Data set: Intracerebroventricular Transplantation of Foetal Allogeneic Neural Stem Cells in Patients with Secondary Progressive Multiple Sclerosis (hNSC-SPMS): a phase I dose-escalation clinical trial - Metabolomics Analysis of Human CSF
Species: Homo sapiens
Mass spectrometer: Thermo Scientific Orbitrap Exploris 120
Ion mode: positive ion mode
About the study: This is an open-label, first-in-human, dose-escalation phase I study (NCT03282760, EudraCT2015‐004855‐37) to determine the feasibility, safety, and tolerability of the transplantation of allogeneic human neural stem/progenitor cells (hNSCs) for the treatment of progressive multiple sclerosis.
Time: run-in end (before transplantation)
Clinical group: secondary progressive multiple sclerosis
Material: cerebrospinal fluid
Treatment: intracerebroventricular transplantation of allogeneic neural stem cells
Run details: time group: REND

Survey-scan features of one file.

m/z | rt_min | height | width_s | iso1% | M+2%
119.029 | 0.08 | 1.7e5 | 8 | - | -
113.029 | 0.08 | 9.3e4 | 4 | - | -
191.001 | 0.08 | 7.8e4 | 3 | - | -
246.862 | 0.08 | 7.3e4 | 7 | - | -
201.973 | 0.08 | 6.5e4 | 11 | - | -
288.893 | 0.08 | 6.3e4 | 2 | - | -
306.895 | 0.08 | 6.3e4 | 5 | - | -
101.060 | 0.08 | 5.1e4 | 2 | - | -
285.894 | 0.08 | 1.5e5 | 6 | - | -
98.522 | 0.08 | 6.5e4 | 4 | - | -
88.503 | 0.08 | 6.4e4 | 3 | - | -
115.964 | 0.08 | 3.4e5 | 4 | - | -
161.970 | 0.08 | 2.0e5 | 4 | - | -
102.128 | 0.08 | 7.2e4 | 25 | - | -
143.959 | 0.09 | 2.0e5 | 6 | - | -
181.996 | 0.09 | 7.4e4 | 3 | - | -
120.027 | 0.09 | 5.8e4 | 15 | - | -
115.017 | 0.09 | 5.5e4 | 8 | - | -
415.037 | 0.09 | 5.3e4 | 23 | - | -
118.030 | 0.09 | 5.2e4 | 6 | - | -
107.020 | 0.09 | 2.3e5 | 5 | - | -
96.010 | 0.09 | 5.4e4 | 4 | - | -
481.157 | 0.10 | 4.9e4 | 1 | - | -
161.969 | 0.10 | 1.5e5 | 1 | - | -
101.012 | 0.11 | 1.2e5 | 3 | - | -
485.812 | 0.11 | 7.6e4 | 13 | - | -
318.908 | 0.11 | 5.0e4 | 4 | - | -
90.507 | 0.12 | 7.6e5 | 1 | - | -
467.801 | 0.12 | 7.1e4 | 12 | - | -
356.070 | 0.12 | 4.9e4 | 7 | - | -
161.970 | 0.12 | 1.9e5 | 24 | - | -
78.500 | 0.12 | 8.3e4 | 4 | - | -
226.954 | 0.12 | 5.3e4 | 2 | - | -
119.090 | 0.12 | 4.8e4 | 33 | - | -
68.993 | 0.13 | 6.7e5 | 3 | - | -
87.505 | 0.13 | 6.9e4 | 4 | - | -
100.014 | 0.13 | 3.3e5 | 25 | - | -
88.004 | 0.14 | 1.1e5 | 5 | - | -
114.017 | 0.14 | 5.9e4 | 10 | - | -
249.593 | 0.14 | 4.9e4 | 3 | - | -
165.983 | 0.14 | 9.2e4 | 16 | - | -
110.060 | 0.15 | 4.9e4 | 28 | - | -
85.029 | 0.15 | 4.8e4 | 8 | - | -
89.011 | 0.16 | 7.2e4 | 19 | - | -
119.029 | 0.16 | 1.0e5 | 1 | - | -
113.029 | 0.16 | 6.6e4 | 5 | - | -
68.993 | 0.17 | 5.8e5 | 2 | - | -
181.996 | 0.17 | 7.5e4 | 2 | - | -
87.505 | 0.17 | 6.3e4 | 6 | - | -
119.029 | 0.18 | 9.9e4 | 2 | - | -
356.070 | 0.18 | 5.2e4 | 4 | - | -
110.542 | 0.18 | 5.1e4 | 7 | - | -
111.519 | 0.19 | 3.6e5 | 29 | - | -
143.959 | 0.19 | 1.5e5 | 2 | - | -
249.957 | 0.19 | 6.8e4 | 5 | - | -
115.964 | 0.19 | 3.1e5 | 7 | - | -
292.376 | 0.19 | 6.5e4 | 18 | - | -
112.520 | 0.20 | 8.3e4 | 7 | - | -
448.117 | 0.20 | 5.1e4 | 9 | - | -
107.020 | 0.21 | 2.0e5 | 9 | - | -
68.993 | 0.21 | 6.1e5 | 5 | - | -
119.029 | 0.21 | 1.2e5 | 5 | - | -
181.996 | 0.21 | 6.4e4 | 5 | - | -
143.959 | 0.22 | 1.7e5 | 8 | - | -
101.012 | 0.22 | 1.1e5 | 4 | - | -
342.308 | 0.23 | 5.3e4 | 14 | - | -
113.029 | 0.24 | 6.8e4 | 2 | - | -
583.209 | 0.24 | 4.8e4 | 2 | - | -
112.520 | 0.25 | 7.3e4 | 2 | - | -
71.029 | 0.25 | 6.6e4 | 4 | - | -
87.506 | 0.25 | 5.7e4 | 4 | - | -
221.154 | 0.26 | 5.2e4 | 4 | - | -
149.956 | 0.26 | 1.2e5 | 21 | - | -
113.029 | 0.26 | 5.1e4 | 5 | - | -
87.505 | 0.27 | 5.6e4 | 5 | - | -
87.044 | 0.28 | 5.8e4 | 24 | - | -
266.883 | 0.28 | 5.0e4 | 11 | - | -
201.973 | 0.28 | 4.7e4 | 18 | - | -
101.012 | 0.29 | 1.1e5 | 6 | - | -
112.520 | 0.29 | 7.6e4 | 3 | - | -
159.962 | 0.29 | 6.0e4 | 29 | - | -
68.993 | 0.30 | 5.4e5 | 2 | - | -
115.964 | 0.30 | 2.7e5 | 6 | - | -
119.029 | 0.30 | 1.1e5 | 3 | - | -
183.102 | 0.30 | 6.0e4 | 31 | - | -
68.993 | 0.31 | 5.2e5 | 1 | - | -
89.002 | 0.32 | 5.8e4 | 9 | - | -
78.500 | 0.32 | 5.7e4 | 4 | - | -
596.138 | 0.32 | 5.1e4 | 21 | - | -
373.105 | 0.34 | 5.8e4 | 20 | - | -
112.528 | 0.35 | 5.8e5 | 13 | - | -
68.993 | 0.35 | 4.8e5 | 2 | - | -
90.507 | 0.35 | 7.5e5 | 4 | - | -
119.029 | 0.35 | 9.1e4 | 2 | - | -
113.029 | 0.35 | 5.2e4 | 4 | - | -
143.959 | 0.35 | 1.3e5 | 16 | - | -
98.016 | 0.35 | 7.9e4 | 4 | - | -
148.953 | 0.36 | 4.8e4 | 6 | - | -
184.986 | 0.38 | 6.3e5 | 12 | - | -
107.020 | 0.38 | 1.6e5 | 5 | - | -
